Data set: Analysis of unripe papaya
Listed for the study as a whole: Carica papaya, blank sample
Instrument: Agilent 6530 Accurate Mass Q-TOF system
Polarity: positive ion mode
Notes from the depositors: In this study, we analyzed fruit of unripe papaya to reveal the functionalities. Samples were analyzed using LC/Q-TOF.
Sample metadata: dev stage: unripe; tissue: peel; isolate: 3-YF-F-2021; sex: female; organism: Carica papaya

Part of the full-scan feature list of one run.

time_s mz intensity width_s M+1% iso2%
2151 420.317 1.7e3 2 - -
2152 427.376 2.4e3 24 - -
2152 193.143 1.4e3 6 - -
2152 308.280 1.2e3 7 - -
2153 158.078 1.4e3 1 - -
2153 228.197 1.5e3 9 - -
2153 660.486 1.3e3 4 - -
2154 924.014 2.4e3 20 - -
2154 274.273 1.9e3 5 - -
2154 158.963 1.5e3 9 - -
2155 660.495 1.3e3 2 - -
2155 218.211 1.9e3 20 - -
2156 694.141 2.1e3 20 52 -
2156 246.242 1.2e3 11 - -
2157 185.093 1.6e3 2 - -
2158 424.359 1.6e3 17 - -
2159 391.287 2.0e3 3 - -
2159 274.273 1.7e3 4 - -
2159 408.316 1.7e3 3 - -
2159 417.338 1.3e3 2 - -
2159 444.394 1.3e3 10 - -
2160 462.391 1.6e3 9 - -
2160 158.081 1.3e3 17 - -
2160 193.142 1.3e3 4 - -
2160 540.532 1.3e3 12 - -
2160 218.210 1.8e3 7 - -
2160 417.333 1.6e3 3 - -
2161 308.279 1.5e3 3 - -
2162 185.094 1.2e3 4 - -
2162 476.359 1.9e3 11 - -
2162 327.256 1.5e3 3 - -
2162 228.198 1.3e3 5 - -
2162 102.085 1.3e3 22 - -
2162 441.335 1.3e3 3 - -
2163 193.143 1.5e3 19 - -
2163 308.277 1.3e3 2 - -
2164 115.084 1.3e3 17 - -
2164 490.394 1.3e3 4 - -
2165 748.037 1.6e3 8 - -
2165 408.365 1.2e3 2 - -
2166 408.312 1.9e3 15 - -
2166 308.279 1.2e3 6 - -
2166 391.284 2.3e3 7 - -
2167 748.038 1.6e3 9 - -
2167 424.359 1.5e3 8 - -
2167 642.500 1.4e3 25 - -
2167 441.348 1.2e3 3 - -
2168 230.247 1.2e3 9 - -
2168 420.321 1.6e3 26 - -
2170 158.963 1.3e3 15 - -
2170 149.023 1.2e3 14 - -
2171 672.525 1.6e3 9 - -
2171 660.491 1.2e3 7 - -
2171 193.144 1.2e3 5 - -
2171 185.093 1.2e3 2 - -
2171 239.129 2.3e3 38 - -
2172 528.407 2.2e3 3 - -
2172 158.082 1.3e3 7 - -
2173 424.282 1.3e3 11 - -
2174 185.092 1.2e3 4 - -
2174 308.278 1.3e3 2 - -
2174 218.211 2.0e3 14 - -
2175 274.273 2.1e3 17 - -
2175 694.141 2.0e3 20 50 -
2175 391.285 1.9e3 16 - -
2175 663.453 1.2e3 15 - -
2175 115.085 1.3e3 10 - -
2176 246.242 1.3e3 19 - -
2176 408.307 1.9e3 2 - -
2176 98.060 1.3e3 19 - -
2177 528.410 2.3e3 136 - -
2177 572.444 1.8e3 5 - -
2178 380.335 1.5e3 32 - -
2178 628.497 2.2e3 9 52 -
2179 336.307 1.2e3 13 - -
2179 352.305 2.0e3 18 - -
2180 410.344 1.2e3 4 - -
2180 408.309 1.8e3 3 - -
2180 115.084 1.2e3 3 - -
2181 274.275 1.5e3 2 - -
2181 308.278 1.5e3 7 - -
2182 424.358 1.4e3 19 - -
2182 185.098 1.2e3 6 - -
2184 102.087 1.2e3 6 - -
2184 468.388 1.2e3 10 - -
2184 572.435 2.0e3 7 - -
2184 115.085 1.9e3 5 - -
2185 403.235 1.3e3 5 - -
2185 584.472 2.7e3 9 - -
2186 408.310 2.0e3 5 - -
2187 408.358 1.2e3 8 - -
2188 694.141 2.1e3 20 37 -
2190 506.378 1.4e3 2 - -
2191 420.325 1.3e3 2 - -
2191 274.273 2.0e3 18 - -
2191 554.172 1.3e3 3 - -
2191 371.099 1.3e3 5 - -
2192 391.288 1.7e3 3 - -
2192 193.141 1.5e3 6 - -
2194 274.270 1.5e3 2 - -
2194 391.283 1.8e3 4 - -
2196 484.384 2.9e3 55 - -
2196 924.015 2.1e3 20 - -
2196 246.243 1.3e3 4 - -
2196 158.081 1.2e3 16 - -
2197 352.309 1.7e3 1 - -
2198 141.112 1.2e3 4 - -
2198 572.437 1.9e3 32 47 -
2199 218.210 2.0e3 20 - -
2199 149.024 1.2e3 14 - -
2199 227.180 1.3e3 3 - -
2199 208.168 1.2e3 5 - -
2200 142.096 1.2e3 4 - -
2200 419.316 2.3e3 34 - -
2200 352.308 1.4e3 2 - -
2200 486.388 2.1e3 7 - -
2201 244.191 1.5e3 8 - -
2201 453.401 1.4e3 2 - -
2202 228.196 2.8e3 11 - -
2202 424.357 1.3e3 3 - -
2202 424.281 1.3e3 6 - -
2202 227.174 1.5e3 1 - -
2203 403.233 1.3e3 41 - -
2204 409.361 1.2e3 3 - -
2204 352.306 1.9e3 15 - -
2205 496.420 1.3e3 7 - -
2205 391.338 1.8e3 3 - -
2205 409.368 1.5e3 6 - -
2205 142.097 1.2e3 11 - -
2206 748.037 1.7e3 20 - -
2207 391.283 2.2e3 10 - -
2208 347.314 1.5e3 9 - -
2208 228.194 1.7e3 1 - -
2208 468.389 1.4e3 15 - -
2208 98.060 1.3e3 10 - -
2208 246.241 1.3e3 10 - -
2210 239.128 2.3e3 10 - -
2212 391.287 1.7e3 3 - -
2212 424.359 1.4e3 13 - -
2212 328.320 1.2e3 5 - -
2212 239.129 2.0e3 5 - -
2213 694.140 2.0e3 20 - -
2213 512.414 1.3e3 9 - -
2214 352.304 1.6e3 3 - -
2214 457.329 2.5e3 8 - -
2214 504.387 1.4e3 5 - -
2215 473.303 1.8e3 8 - -
2215 102.080 1.2e3 2 - -
2216 399.326 1.5e3 9 - -
2216 391.285 1.5e3 1 - -
2216 924.014 2.3e3 20 - -
2217 391.291 1.4e3 2 - -
2218 424.352 1.2e3 2 - -
2219 227.173 1.2e3 2 - -
2219 616.463 1.9e3 73 - -
2219 391.285 1.9e3 14 - -
2219 572.435 1.9e3 6 - -
2219 468.385 1.3e3 7 - -
2219 274.273 2.1e3 20 - -
2220 408.308 2.3e3 10 - -
2220 352.305 1.7e3 9 - -
2220 408.355 1.4e3 2 - -
2220 115.083 1.4e3 1 - -
2221 424.282 1.5e3 35 - -
2221 239.134 1.7e3 2 - -
2221 435.350 1.6e3 3 - -
2222 486.391 1.5e3 9 - -
2222 924.014 2.1e3 2 - -
2222 528.415 1.7e3 2 - -
2222 748.038 1.6e3 4 - -
2223 660.484 1.5e3 3 - -
2223 308.278 1.2e3 8 - -
2224 274.273 2.1e3 20 - -
2225 427.376 2.5e3 101 - -
2225 218.212 1.9e3 7 - -
2225 158.964 1.3e3 4 - -
2225 924.010 1.9e3 1 - -
2225 369.428 1.2e3 10 - -
2226 226.179 1.9e3 9 - -
2226 468.390 1.3e3 3 - -
2227 924.019 2.2e3 1 - -
2228 435.343 1.3e3 16 - -
2229 158.962 1.4e3 3 - -
2229 424.359 1.3e3 8 - -
2229 352.308 1.5e3 2 - -
2230 408.315 1.8e3 2 - -
2230 158.964 1.5e3 15 - -
2231 408.307 1.8e3 4 - -
2231 417.335 1.5e3 2 - -
2231 158.080 1.3e3 14 - -
2232 141.113 1.2e3 10 - -
2233 352.304 1.7e3 18 - -
2234 419.316 2.3e3 13 - -
2234 408.308 1.8e3 4 - -
2234 572.438 2.1e3 11 - -
2235 239.128 2.2e3 25 - -
2235 142.098 1.5e3 12 - -
2235 660.497 1.2e3 4 - -
2236 218.210 2.0e3 14 - -
2236 391.286 1.9e3 5 - -
2236 226.179 1.8e3 16 - -
2237 593.278 1.3e3 4 - -
2237 408.315 2.0e3 3 - -
2237 228.197 1.7e3 6 - -
2238 141.112 1.2e3 6 - -
2239 484.384 2.5e3 101 - -
2239 408.311 2.0e3 2 - -
2239 246.242 1.5e3 20 - -
2240 660.489 1.3e3 6 - -
2242 694.141 2.4e3 20 - -
2242 460.363 1.4e3 16 - -
2242 408.315 2.1e3 2 - -
2242 506.368 1.2e3 5 - -
2242 391.283 2.0e3 7 - -
2242 403.230 1.3e3 6 - -
2242 763.515 1.2e3 12 64 -
2244 616.462 1.8e3 65 - -
2244 142.096 1.2e3 8 - -
2244 246.241 1.2e3 5 - -
2245 664.456 1.3e3 29 - -
2246 239.129 2.0e3 7 - -
2247 572.436 2.0e3 16 - -
2247 424.284 1.2e3 3 - -
2247 274.270 1.8e3 3 - -
2247 228.196 1.5e3 9 - -
2248 391.284 1.7e3 10 - -
2248 274.274 1.8e3 6 - -
2249 352.305 1.7e3 4 - -
2249 115.086 2.0e3 50 - -
2249 308.276 1.3e3 4 - -
2250 518.404 2.7e3 5 - -
2250 408.312 2.2e3 10 - -
2250 141.114 1.3e3 8 - -
2251 518.408 1.7e3 4 - -
2253 352.303 1.7e3 2 - -
2253 460.361 1.7e3 9 - -
2254 228.195 1.6e3 18 - -
2254 424.284 1.2e3 2 - -
2255 142.098 1.3e3 4 - -
2257 391.290 1.4e3 2 - -
2257 424.354 1.4e3 6 - -
2259 408.312 2.0e3 5 - -
2259 218.211 1.7e3 18 - -
2259 158.964 1.5e3 6 - -
2261 694.141 2.2e3 20 40 -
2261 391.285 1.6e3 32 - -
2262 924.013 2.1e3 20 - -
2263 664.451 1.4e3 2 - -
2263 239.128 2.2e3 19 - -
2264 274.273 2.4e3 3 - -
2264 484.381 1.9e3 3 - -
2264 748.038 1.8e3 20 - -
2264 424.280 1.4e3 3 - -
2266 246.243 1.2e3 3 - -
2267 368.423 1.9e3 15 - -
2267 748.035 1.4e3 3 - -
2267 424.358 1.2e3 9 - -
2268 440.357 2.4e3 52 - -
2268 694.141 2.0e3 20 - -
2269 660.487 1.2e3 12 - -
2270 408.310 1.9e3 2 - -
2270 352.305 1.4e3 15 - -
2270 393.207 1.4e3 6 - -
2270 246.241 1.3e3 20 - -
2271 664.457 1.8e3 22 - -
2272 656.510 2.1e3 17 - -
2272 284.295 1.3e3 5 - -
2272 408.314 1.6e3 2 - -
2273 424.282 1.2e3 5 - -
2274 274.273 2.4e3 17 - -
2274 572.441 1.8e3 4 - -
2275 142.098 1.2e3 19 - -
2275 408.309 1.6e3 3 - -
2278 239.130 1.9e3 23 - -
2278 424.356 1.4e3 7 - -
2279 228.196 1.3e3 3 - -
2279 218.213 1.5e3 2 - -
2279 427.377 1.9e3 21 - -
2280 239.127 1.4e3 2 - -
2281 408.309 1.8e3 4 - -
2281 368.424 1.8e3 12 - -
2281 218.210 1.8e3 20 - -
2282 664.457 1.9e3 7 - -
2284 408.313 1.7e3 4 - -
2284 246.244 1.2e3 4 - -
2284 572.516 1.3e3 12 - -
2285 748.038 1.9e3 20 - -
2285 158.963 1.3e3 20 - -
2287 572.434 2.6e3 49 - -
2287 246.242 1.7e3 3 - -
2288 158.963 1.4e3 12 - -
2288 424.355 1.3e3 9 - -
2290 924.015 2.2e3 20 - -
2290 763.517 2.3e3 62 - -
2290 408.311 1.9e3 9 - -
2290 694.139 1.7e3 6 - -
2291 274.273 1.9e3 20 - -
2291 764.523 1.4e3 13 - -
2292 352.305 1.8e3 12 - -
2292 368.426 1.7e3 2 - -
2293 368.423 1.4e3 25 - -
2293 142.098 1.4e3 17 - -
2294 694.145 1.8e3 3 - -
2294 748.037 1.7e3 20 - -
2295 427.377 1.9e3 11 - -
2296 228.195 1.5e3 9 - -
2296 660.497 1.3e3 7 - -
2297 616.457 2.0e3 15 - -
2297 368.426 1.3e3 2 - -
2298 399.325 1.4e3 7 - -
2298 664.458 2.3e3 15 - -
2298 417.337 1.7e3 9 - -
2299 239.128 1.8e3 5 - -
2300 408.311 1.8e3 11 - -
2300 391.284 1.8e3 14 - -
2302 440.361 1.7e3 2 - -
2303 239.127 1.7e3 5 - -
2304 440.357 2.6e3 85 28 -
2305 158.963 1.4e3 9 - -
2306 694.140 2.4e3 13 - -
2306 764.523 1.4e3 31 - -
2306 141.114 1.2e3 2 - -
2307 218.210 1.8e3 20 - -
2307 352.306 1.6e3 14 - -
2309 239.129 1.6e3 12 - -
2309 408.308 1.9e3 6 - -
2309 616.457 1.6e3 3 - -
2310 239.132 1.3e3 3 - -
2311 158.964 1.4e3 8 - -
2312 115.086 2.5e3 79 - -
2312 748.037 1.8e3 20 - -
2314 391.281 1.3e3 4 - -
2314 660.487 1.2e3 8 - -
2315 396.330 2.2e3 8 - -
2316 528.410 2.1e3 21 - -
2316 246.241 1.4e3 18 - -
2318 664.451 1.5e3 3 - -
2318 142.098 1.2e3 34 - -
2318 616.461 1.8e3 21 - -
2318 408.310 2.2e3 6 - -
2318 424.280 1.2e3 11 - -
2320 664.460 1.4e3 6 - -
2320 368.420 1.2e3 3 - -
2322 924.014 2.1e3 20 - -
2322 368.424 1.4e3 12 - -
2324 488.393 1.5e3 21 - -
2325 239.129 1.8e3 11 - -
2326 396.332 2.1e3 9 - -
2327 694.141 2.0e3 20 38 -
2327 664.458 1.3e3 9 - -
2327 616.460 1.6e3 3 - -
2327 218.210 1.8e3 20 - -
2328 141.113 1.4e3 2 - -
2328 246.241 1.2e3 1 - -
2329 274.273 2.0e3 20 - -
2329 158.963 1.5e3 14 - -
2329 391.285 1.9e3 18 - -
2332 391.283 1.6e3 3 - -
2334 763.517 1.3e3 8 - -
2335 158.963 1.6e3 20 - -
2335 246.242 1.2e3 6 - -
2336 424.282 1.3e3 14 - -
2338 427.376 2.4e3 35 - -
2339 239.128 1.9e3 15 - -
2340 616.462 1.7e3 21 - -
2340 924.013 2.5e3 19 - -
2342 506.368 1.4e3 3 - -
2342 142.098 1.2e3 7 - -
2343 274.273 1.9e3 14 - -
2344 391.284 1.6e3 13 - -
2345 408.310 1.9e3 20 - -
2345 368.423 1.3e3 30 - -
2345 484.383 2.1e3 27 - -
2345 688.502 1.4e3 9 49 -
2346 572.433 2.3e3 25 - -
2348 694.141 2.0e3 20 - -
2349 239.127 1.4e3 5 - -
2350 274.273 2.3e3 6 - -
2350 218.211 2.0e3 21 - -
2350 748.037 1.7e3 21 - -
2351 142.098 1.4e3 10 - -
2352 408.308 1.5e3 3 - -
2355 391.282 1.3e3 3 - -
2355 408.310 1.8e3 11 - -
2356 424.358 1.2e3 10 - -
2357 274.273 2.0e3 10 - -
2357 246.242 1.4e3 9 - -
2358 352.304 1.6e3 17 - -
2358 528.410 2.2e3 32 - -
2359 308.277 1.2e3 6 - -
2359 163.075 1.7e3 79 - -
2360 572.435 1.8e3 58 - -
2360 528.411 1.7e3 7 - -
2361 391.284 1.6e3 22 - -
2361 218.211 1.8e3 18 - -
2361 239.128 1.5e3 9 - -
2362 694.141 1.9e3 20 - -
2364 396.331 2.1e3 41 - -
2365 748.039 1.7e3 20 - -
2366 568.476 1.2e3 4 - -
